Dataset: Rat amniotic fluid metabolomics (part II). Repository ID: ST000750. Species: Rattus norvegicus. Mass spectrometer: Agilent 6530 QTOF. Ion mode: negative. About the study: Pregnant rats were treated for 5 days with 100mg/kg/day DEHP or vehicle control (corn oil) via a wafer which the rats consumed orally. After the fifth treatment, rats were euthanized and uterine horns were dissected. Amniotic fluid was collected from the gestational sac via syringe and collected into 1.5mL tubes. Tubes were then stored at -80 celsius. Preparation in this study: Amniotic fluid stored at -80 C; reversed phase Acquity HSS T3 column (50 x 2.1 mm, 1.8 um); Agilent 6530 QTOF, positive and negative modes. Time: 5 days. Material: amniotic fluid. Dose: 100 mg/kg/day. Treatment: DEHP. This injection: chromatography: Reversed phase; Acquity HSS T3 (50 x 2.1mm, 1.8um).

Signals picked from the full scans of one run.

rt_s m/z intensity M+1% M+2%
753 146.937 1.2e3 - -
754 130.949 2.0e3 - -
754 145.930 1.1e3 - -
755 301.119 2.7e3 20 -
756 130.953 1.8e3 - -
756 219.847 1.1e3 - -
757 178.974 1.9e3 - -
761 232.915 1.8e3 - -
761 238.931 9.4e2 - -
763 300.904 9.4e2 - -
764 239.904 9.4e2 - -
765 248.962 2.1e3 - -
766 294.137 1.0e3 - -
768 190.928 1.8e3 - -
768 315.174 1.1e3 - -
769 173.118 3.5e3 15 -
770 130.951 2.2e3 - -
772 175.959 1.2e3 - -
772 146.936 9.8e2 - -
773 265.850 1.2e3 - -
773 256.076 9.7e2 - -
776 257.819 1.2e3 - -
776 267.848 1.0e3 - -
777 136.863 1.1e3 - -
777 239.904 9.8e2 - -
779 130.950 1.9e3 - -
780 201.113 1.9e3 - -
780 331.153 1.7e3 - -
780 217.865 9.9e2 - -
782 146.939 1.0e3 - -
782 313.119 2.9e3 23 -
785 215.868 1.1e3 - -
785 299.104 1.1e3 - -
786 144.924 1.3e3 - -
786 159.102 9.8e2 - -
786 146.936 9.5e2 - -
790 238.931 1.0e3 - -
791 255.822 1.2e3 - -
791 300.901 1.1e3 - -
792 256.953 1.1e3 - -
795 190.934 1.8e3 - -
795 145.930 1.2e3 - -
796 146.937 1.1e3 - -
796 188.950 1.1e3 - -
799 248.960 1.7e3 - -
800 269.175 1.4e3 - -
801 223.097 3.5e3 - -
801 300.902 1.2e3 - -
801 146.941 1.1e3 - -
803 130.950 2.6e3 - -
804 265.852 1.2e3 - -
805 239.903 1.1e3 - -
807 313.119 2.7e3 - -
808 173.117 9.1e2 - -
808 372.901 1.2e3 - -
811 221.843 9.9e2 - -
812 381.123 2.6e3 28 34
812 345.145 2.5e3 - -
812 265.849 1.3e3 - -
813 146.937 1.0e3 - -
814 239.902 9.7e2 - -
814 235.925 1.5e3 - -
815 146.940 1.1e3 - -
818 257.819 1.4e3 - -
818 232.916 1.8e3 - -
819 170.942 1.0e3 - -
820 230.956 1.1e3 - -
821 372.900 1.2e3 - -
821 378.918 1.4e3 - -
823 316.946 1.0e3 - -
824 130.950 2.9e3 - -
826 230.953 1.2e3 - -
827 256.954 1.0e3 - -
830 257.820 9.7e2 - -
836 224.064 1.0e3 - -
837 190.928 2.0e3 - -
838 345.145 2.4e3 29 -
838 381.123 3.2e3 25 -
838 178.974 2.0e3 - -
839 255.822 1.3e3 - -
839 161.046 1.0e3 - -
839 170.943 9.2e2 - -
840 265.851 1.3e3 - -
842 146.938 1.4e3 - -
844 239.904 1.2e3 - -
844 313.119 4.3e3 18 -
848 217.864 1.0e3 - -
849 233.082 1.1e3 - -
849 230.955 1.1e3 - -
849 956.976 9.8e2 - -
850 152.979 1.1e3 - -
850 238.930 9.6e2 - -
851 251.127 1.1e3 - -
851 146.937 1.1e3 - -
852 296.147 9.5e2 - -
852 229.161 1.2e3 - -
853 389.197 4.0e3 26 -
853 267.030 1.2e3 - -
856 372.901 1.4e3 - -
858 173.118 1.6e3 - -
858 224.062 1.4e3 - -
858 265.851 1.3e3 - -
859 255.822 1.3e3 - -
860 119.946 1.0e3 - -
861 300.901 1.1e3 - -
861 267.848 9.9e2 - -
862 217.865 1.2e3 - -
862 239.903 1.2e3 - -
864 248.962 1.9e3 - -
866 347.186 1.7e3 26 -
869 313.120 3.5e3 26 -
869 300.904 9.5e2 - -
869 280.168 2.2e3 - -
869 178.975 1.8e3 - -
870 258.170 1.2e3 - -
871 257.819 1.5e3 - -
871 265.852 1.4e3 - -
871 187.131 1.1e3 - -
871 224.063 9.4e2 - -
872 329.190 3.7e3 24 -
873 251.093 5.0e3 21 -
873 361.127 2.1e3 - -
873 115.040 3.0e3 - -
873 221.843 1.4e3 - -
873 267.848 1.4e3 - -
873 177.091 1.1e3 - -
874 224.064 9.2e2 - -
877 225.149 2.4e3 - -
878 175.959 1.2e3 - -
882 291.124 2.8e3 26 -
883 152.978 1.1e3 - -
883 300.904 9.5e2 - -
889 209.085 4.5e3 - -
891 219.847 1.4e3 25 -
892 300.903 1.2e3 - -
892 257.819 1.4e3 - -
893 201.888 1.0e3 - -
893 238.930 9.7e2 - -
895 336.205 9.7e2 - -
895 215.129 3.1e3 - -
897 235.924 1.3e3 - -
899 136.863 9.4e2 - -
899 134.890 1.1e3 - -
900 217.865 1.2e3 - -
901 173.927 1.0e3 - -
902 146.937 1.3e3 - -
903 170.870 9.9e2 - -
904 345.171 4.5e3 23 -
904 178.974 1.6e3 - -
904 219.846 1.4e3 - -
905 145.929 1.2e3 - -
906 289.106 3.1e3 - -
906 221.843 1.1e3 - -
906 187.134 1.2e3 - -
907 357.097 9.9e2 - -
910 232.917 1.8e3 - -
911 134.890 1.1e3 - -
912 235.923 1.1e3 - -
913 233.863 1.1e3 - -
914 253.143 1.0e3 - -
915 178.974 1.6e3 - -
917 255.822 1.3e3 - -
918 199.134 2.1e3 - -
918 229.875 1.0e3 - -
920 323.150 2.5e3 31 -
921 345.134 2.0e3 - -
921 207.102 1.5e3 - -
922 251.093 4.5e3 20 -
923 329.140 1.3e3 - -
923 230.956 1.1e3 - -
926 293.139 5.1e3 - -
927 361.128 9.9e2 - -
927 173.118 2.1e3 - -
928 313.119 4.2e3 - -
928 134.869 2.0e3 - -
929 512.268 1.0e3 - -
930 146.936 1.3e3 - -
931 175.960 1.2e3 - -
931 279.866 9.2e2 - -
932 300.903 1.0e3 - -
932 249.113 2.0e3 - -
934 129.936 1.1e3 - -
934 363.182 9.2e2 - -
937 300.902 1.2e3 - -
939 335.101 9.1e2 - -
940 191.108 9.5e2 - -
940 306.922 9.3e2 - -
941 134.869 2.1e3 - -
942 514.285 4.5e3 28 11
943 178.973 2.0e3 - -
944 170.943 1.1e3 - -
944 187.875 9.7e2 - -
944 235.924 1.4e3 - -
945 255.824 1.3e3 - -
946 131.945 1.0e3 - -
947 265.852 1.8e3 - -
947 397.088 3.3e3 - -
947 255.822 1.6e3 - -
948 391.071 4.1e3 21 -
948 387.059 1.4e3 - -
